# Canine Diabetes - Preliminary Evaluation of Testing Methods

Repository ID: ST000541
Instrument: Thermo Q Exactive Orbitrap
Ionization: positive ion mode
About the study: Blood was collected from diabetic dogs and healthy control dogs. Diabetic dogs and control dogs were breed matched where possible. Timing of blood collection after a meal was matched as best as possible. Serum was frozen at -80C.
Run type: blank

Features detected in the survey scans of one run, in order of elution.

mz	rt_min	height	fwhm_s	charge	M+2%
558.4202	10.72	2.2e5	5	-	-
232.1903	10.72	1.1e5	2	-	-
79.0178	10.72	2.1e5	1	-	-
73.5316	10.73	1.3e5	4	-	-
559.4236	10.73	7.6e4	4	-	-
82.5371	10.73	2.9e5	3	-	-
83.5168	10.73	2.1e5	2	-	-
89.0080	10.73	1.7e5	2	-	-
79.0178	10.74	1.8e5	1	-	-
99.0138	10.74	1.8e5	12	-	-
541.3935	10.74	6.0e4	4	-	-
227.1635	10.74	1.3e5	3	-	-
563.3751	10.74	6.3e4	5	-	-
83.5168	10.75	1.7e5	1	-	-
82.0191	10.75	1.1e5	5	-	-
151.1114	10.77	7.7e4	4	-	-
73.5316	10.78	1.4e5	2	-	-
88.5090	10.78	8.2e4	3	-	-
89.0081	10.78	2.1e5	2	-	-
101.9255	10.78	9.3e4	1	-	-
90.0083	10.78	6.4e4	2	-	-
95.0438	10.78	2.7e5	4	-	-
82.5371	10.79	3.0e5	3	-	-
91.5045	10.79	2.8e5	11	-	-
88.5088	10.79	7.4e4	1	-	-
124.5434	10.79	2.2e5	175	-	-
79.0178	10.79	2.0e5	1	-	-
327.1405	10.79	7.4e4	3	-	-
77.9985	10.80	8.9e4	9	-	-
82.5184	10.80	7.3e4	6	-	-
73.5316	10.80	1.4e5	1	-	-
79.0178	10.81	1.9e5	2	-	-
83.5168	10.82	1.9e5	2	-	-
73.5316	10.82	1.5e5	2	-	-
90.0085	10.82	8.0e4	3	-	-
88.5089	10.82	7.2e4	2	-	-
118.0280	10.82	6.3e4	2	-	-
102.1412	10.83	1.2e5	3	-	-
467.0939	10.83	6.5e4	2	-	-
89.0081	10.83	1.7e5	2	-	-
101.9251	10.84	1.3e5	2	-	-
82.5371	10.84	2.9e5	3	-	-
73.5316	10.84	1.3e5	1	-	-
92.5223	10.84	3.1e5	1	-	-
82.0192	10.84	1.1e5	3	-	-
268.2239	10.86	9.3e4	2	-	-
82.5371	10.86	3.0e5	1	-	-
95.0438	10.86	2.8e5	3	-	-
89.0081	10.86	1.8e5	1	-	-
79.0178	10.86	1.8e5	3	-	-
251.1614	10.87	6.1e4	5	-	-
82.5371	10.88	3.0e5	1	-	-
202.2161	10.88	1.4e5	2	-	-
467.0940	10.88	7.5e4	2	-	-
82.5371	10.89	2.9e5	3	-	-
83.5168	10.89	2.2e5	4	-	-
89.0080	10.89	1.8e5	2	-	-
90.0084	10.89	6.0e4	3	-	-
95.0438	10.89	2.7e5	3	-	-
73.5316	10.89	1.5e5	4	-	-
88.5089	10.89	9.3e4	22	-	-
74.0964	10.90	6.9e4	135	-	-
83.5168	10.91	1.7e5	1	-	-
171.1375	10.91	9.2e4	5	-	-
261.1090	10.91	3.4e5	3	-	-
79.0178	10.91	2.0e5	4	-	-
89.0081	10.91	1.9e5	2	-	-
99.0138	10.92	1.6e5	17	-	-
163.0749	10.92	7.4e4	4	-	-
239.1269	10.92	6.7e4	4	-	-
92.5223	10.92	3.1e5	5	-	-
227.1294	10.93	6.4e4	2	-	-
235.1134	10.94	1.6e5	2	-	-
139.1115	10.94	1.4e5	5	-	-
185.1530	10.94	8.0e4	5	-	-
197.6252	10.94	7.8e4	2	2	-
214.6001	10.94	6.5e4	2	-	-
183.1376	10.94	9.0e4	3	-	-
348.2736	10.95	2.8e5	2	1	-
350.2206	10.95	8.1e4	1	-	-
236.1109	10.95	6.7e4	2	2	-
95.0438	10.95	3.0e5	7	-	-
213.6000	10.95	1.7e5	3	-	-
163.1113	10.95	1.1e5	2	-	-
410.2197	10.95	8.6e4	2	1	-
234.1131	10.95	8.0e4	2	2	-
207.1355	10.95	6.6e4	3	-	-
83.5168	10.95	1.8e5	3	-	-
73.5316	10.95	1.4e5	2	-	-
89.0081	10.96	2.0e5	2	-	-
366.2842	10.97	1.8e5	5	-	-
79.0178	10.97	1.6e5	2	-	-
90.0085	10.97	6.0e4	5	-	-
349.2573	10.98	7.9e4	5	-	-
92.5223	10.98	2.9e5	7	-	-
83.5168	10.98	2.0e5	3	-	-
371.2394	10.98	1.2e5	5	-	-
231.1584	10.98	8.5e4	2	-	-
73.5316	10.98	1.7e5	2	-	-
213.1478	10.98	7.2e4	3	-	-
